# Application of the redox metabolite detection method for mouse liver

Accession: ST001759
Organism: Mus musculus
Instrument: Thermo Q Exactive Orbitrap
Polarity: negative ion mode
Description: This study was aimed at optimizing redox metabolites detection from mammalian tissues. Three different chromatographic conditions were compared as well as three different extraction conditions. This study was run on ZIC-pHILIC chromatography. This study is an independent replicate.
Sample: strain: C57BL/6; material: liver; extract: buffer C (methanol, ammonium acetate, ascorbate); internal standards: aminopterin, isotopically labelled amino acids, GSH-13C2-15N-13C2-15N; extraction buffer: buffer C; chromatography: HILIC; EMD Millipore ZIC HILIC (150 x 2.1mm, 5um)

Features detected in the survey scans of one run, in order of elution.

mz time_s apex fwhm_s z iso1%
366.071 526 2.3e4 3 - -
353.201 526 2.1e4 31 - -
228.064 526 2.1e4 4 - -
341.073 528 1.4e5 8 - -
90.028 528 1.4e5 16 - -
153.997 528 1.2e5 6 - -
365.079 528 9.7e4 7 - -
97.029 528 8.0e4 24 - -
615.183 528 6.1e4 4 - -
231.099 528 5.7e4 6 - -
229.988 528 5.4e4 6 - -
99.045 528 5.3e4 24 - -
305.064 528 4.9e4 10 - -
396.084 528 4.1e4 7 - -
311.106 528 3.1e4 4 - -
374.093 528 2.9e4 4 - -
347.075 528 2.6e4 6 - -
397.045 528 2.5e4 4 - -
262.153 528 2.4e4 4 - -
352.077 529 1.1e5 7 - -
206.031 529 1.7e5 34 - -
339.057 529 1.3e5 10 - -
383.552 529 9.6e4 13 - -
306.985 529 8.3e4 6 - -
441.052 529 4.5e4 4 - -
257.028 529 4.0e4 7 - -
346.126 529 3.5e4 4 - -
382.044 529 3.3e4 10 - -
255.366 529 3.0e4 4 - -
290.125 529 2.8e4 6 - -
307.114 529 2.8e4 3 - -
389.034 529 2.7e4 6 - -
337.042 529 2.5e4 7 - -
349.059 530 1.5e5 8 1 21
571.054 531 1.5e5 4 1 29
96.977 531 1.1e5 19 - -
175.089 531 1.1e5 6 - -
294.029 531 1.1e5 12 - -
369.057 531 9.7e4 12 - -
470.061 531 9.1e4 9 - -
227.993 531 8.9e4 10 - -
148.033 531 8.4e4 18 - -
357.027 531 7.5e4 13 - -
310.126 531 7.2e4 10 - -
413.135 531 6.5e4 4 - -
382.063 531 6.0e4 4 - -
227.071 531 5.4e4 9 - -
327.034 531 4.8e4 4 - -
392.065 531 4.5e4 4 - -
550.090 531 4.5e4 3 - -
516.236 531 3.7e4 3 - -
319.048 531 3.5e4 9 - -
381.231 531 2.9e4 3 - -
114.028 532 1.6e5 28 - -
374.054 532 5.5e4 4 - -
254.221 532 4.8e4 4 - -
366.055 532 4.5e4 4 - -
305.052 532 4.1e4 6 - -
570.046 532 4.1e4 4 - -
337.995 532 3.8e4 24 - -
324.017 532 3.7e4 21 - -
201.021 534 1.2e5 6 - -
315.023 534 1.1e5 7 - -
138.020 534 1.1e5 194 - -
102.020 534 9.3e4 13 - -
372.031 534 7.4e4 9 - -
328.117 534 7.4e4 4 - -
549.060 534 5.9e4 24 - -
224.083 534 5.7e4 6 - -
565.037 534 5.4e4 6 - -
520.035 535 1.2e5 9 - -
228.081 535 1.1e5 4 - -
242.080 535 8.6e4 4 - -
319.100 535 8.5e4 4 - -
390.049 535 7.0e4 4 - -
354.065 535 6.7e4 4 - -
366.040 535 6.6e4 6 - -
469.018 535 6.5e4 6 - -
273.007 535 4.9e4 4 - -
501.216 537 1.8e5 16 - -
80.965 537 1.5e5 101 - -
261.149 537 1.4e5 6 - -
235.170 537 1.3e5 13 - -
323.025 537 1.1e5 4 - -
469.212 537 1.1e5 6 - -
321.014 537 9.8e4 9 - -
349.042 537 9.7e4 4 - -
608.161 537 9.0e4 13 1 16
359.020 538 3.5e4 22 - -
473.185 538 2.3e4 18 - -
130.023 538 1.5e5 22 - -
339.057 538 1.4e5 4 - -
234.992 538 1.3e5 10 - -
234.697 538 1.0e5 3 - -
543.016 538 1.0e5 4 - -
226.049 538 8.6e4 4 - -
267.233 538 6.5e4 4 - -
544.069 539 1.1e5 15 1 11
129.092 540 1.8e5 361 - -
381.543 540 1.6e5 13 - -
